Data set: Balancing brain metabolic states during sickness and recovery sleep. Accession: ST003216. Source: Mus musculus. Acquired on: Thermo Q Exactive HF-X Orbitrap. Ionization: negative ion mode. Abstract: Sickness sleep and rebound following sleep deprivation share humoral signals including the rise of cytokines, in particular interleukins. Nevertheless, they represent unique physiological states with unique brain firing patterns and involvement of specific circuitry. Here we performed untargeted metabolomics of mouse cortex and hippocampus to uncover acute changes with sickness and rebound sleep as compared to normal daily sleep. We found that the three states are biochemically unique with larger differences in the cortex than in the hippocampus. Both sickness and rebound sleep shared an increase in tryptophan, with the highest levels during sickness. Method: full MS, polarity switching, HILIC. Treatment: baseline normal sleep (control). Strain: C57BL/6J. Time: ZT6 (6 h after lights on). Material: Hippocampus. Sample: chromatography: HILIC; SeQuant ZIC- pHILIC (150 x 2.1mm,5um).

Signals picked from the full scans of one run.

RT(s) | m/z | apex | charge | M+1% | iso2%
83 | 700.5287 | 3.2e5 | - | - | -
83 | 77.3830 | 3.1e5 | - | - | -
84 | 165.0407 | 1.6e6 | - | - | -
84 | 83.0250 | 1.5e6 | - | - | -
84 | 239.0595 | 1.0e6 | - | - | -
84 | 223.0282 | 8.6e5 | - | - | -
84 | 136.0514 | 6.0e5 | - | - | -
84 | 313.0784 | 4.4e5 | - | - | -
84 | 608.3209 | 4.2e5 | - | - | -
85 | 115.0763 | 4.8e6 | - | - | -
85 | 255.2245 | 8.3e5 | - | - | -
85 | 284.2562 | 7.0e5 | - | - | -
85 | 255.2676 | 4.9e5 | - | - | -
85 | 269.1392 | 4.6e5 | - | - | -
86 | 311.2953 | 2.3e6 | 1 | 31 | -
86 | 283.2229 | 1.8e6 | - | - | -
86 | 339.3265 | 7.3e5 | 1 | 33 | -
86 | 693.4123 | 6.8e5 | 1 | 40 | -
86 | 284.2279 | 6.5e5 | - | - | -
86 | 712.4261 | 5.4e5 | - | - | -
86 | 867.5596 | 4.6e5 | - | - | -
86 | 221.0819 | 4.1e5 | - | - | -
87 | 282.2702 | 7.8e5 | - | - | -
87 | 870.5870 | 6.2e5 | - | - | -
87 | 485.2801 | 6.2e5 | - | - | -
87 | 822.5782 | 5.3e5 | - | - | -
87 | 417.3219 | 4.6e5 | - | - | -
87 | 731.4050 | 4.6e5 | 1 | 37 | -
87 | 846.5871 | 4.4e5 | - | - | -
87 | 297.2797 | 4.2e5 | - | - | -
87 | 522.2835 | 4.2e5 | - | - | -
88 | 70.8175 | 4.6e6 | - | - | -
88 | 820.5721 | 3.1e6 | - | - | -
88 | 269.2484 | 2.4e6 | 1 | 20 | -
88 | 842.5561 | 1.5e6 | 1 | 43 | 22
88 | 568.2680 | 1.2e6 | 1 | 32 | -
88 | 71.0677 | 1.1e6 | - | - | -
88 | 71.0683 | 9.1e5 | - | - | -
88 | 723.5952 | 8.3e5 | 1 | 46 | -
88 | 619.2888 | 7.1e5 | 1 | 41 | -
88 | 403.3062 | 6.4e5 | 1 | 41 | -
88 | 868.5707 | 4.9e5 | - | - | -
88 | 284.2764 | 4.8e5 | - | - | -
88 | 371.2802 | 4.0e5 | - | - | -
88 | 459.0083 | 3.4e5 | - | - | -
88 | 818.5560 | 3.1e5 | - | - | -
89 | 143.1076 | 3.8e6 | - | - | -
89 | 401.2905 | 2.7e6 | 1 | 24 | -
89 | 299.2587 | 1.0e6 | - | - | -
89 | 97.0293 | 1.0e6 | - | - | -
89 | 284.6576 | 7.3e5 | - | - | -
89 | 281.8807 | 7.1e5 | - | - | -
89 | 329.2693 | 6.9e5 | - | - | -
89 | 792.5406 | 4.5e5 | - | - | -
89 | 284.3040 | 4.4e5 | - | - | -
89 | 715.6095 | 4.0e5 | - | - | -
89 | 771.5058 | 3.8e5 | 1 | 51 | -
89 | 297.0468 | 3.5e5 | - | - | -
91 | 133.0657 | 3.8e6 | 1 | 10 | -
91 | 297.2431 | 2.3e6 | 1 | 21 | -
91 | 285.1258 | 1.0e6 | - | - | -
91 | 393.2775 | 1.0e6 | 1 | 22 | 28
91 | 326.2699 | 7.3e5 | - | - | -
91 | 373.2956 | 4.8e5 | - | - | -
91 | 794.5558 | 3.7e5 | - | - | -
91 | 249.1496 | 3.6e5 | - | - | -
91 | 256.1918 | 3.2e5 | - | - | -
91 | 213.0920 | 3.2e5 | - | - | -
92 | 296.2591 | 4.5e6 | 1 | 18 | -
92 | 283.2558 | 4.3e6 | - | - | -
92 | 101.0606 | 4.2e6 | - | - | -
92 | 138.0195 | 3.3e6 | - | - | -
92 | 70.5709 | 1.4e6 | - | - | -
92 | 70.5716 | 1.1e6 | - | - | -
92 | 255.2251 | 1.0e6 | - | - | -
92 | 457.1865 | 9.4e5 | 1 | 25 | -
92 | 219.1025 | 7.6e5 | - | - | -
92 | 189.0919 | 7.0e5 | - | - | -
92 | 186.1134 | 6.2e5 | - | - | -
92 | 310.3112 | 5.7e5 | - | - | -
92 | 243.1711 | 3.7e5 | - | - | -
92 | 255.2441 | 3.7e5 | - | - | -
92 | 185.1181 | 3.2e5 | - | - | -
92 | 231.1025 | 3.2e5 | - | - | -
93 | 298.2748 | 2.1e6 | 1 | 23 | -
93 | 821.5752 | 1.5e6 | - | - | -
93 | 280.2648 | 1.5e6 | 1 | 20 | -
93 | 344.2804 | 1.3e6 | 1 | 21 | -
93 | 866.5559 | 8.1e5 | - | - | -
93 | 395.2435 | 5.8e5 | - | - | -
93 | 310.2384 | 4.1e5 | - | - | -
93 | 848.6028 | 3.8e5 | - | - | -
93 | 789.5767 | 3.7e5 | - | - | -
93 | 699.4972 | 3.7e5 | - | - | -
93 | 373.2593 | 3.5e5 | - | - | -
93 | 869.5746 | 3.2e5 | - | - | -
93 | 226.2174 | 3.1e5 | - | - | -
93 | 159.1025 | 3.1e5 | - | - | -
94 | 184.9610 | 2.0e6 | - | - | -
94 | 314.2698 | 1.1e6 | 1 | 25 | -
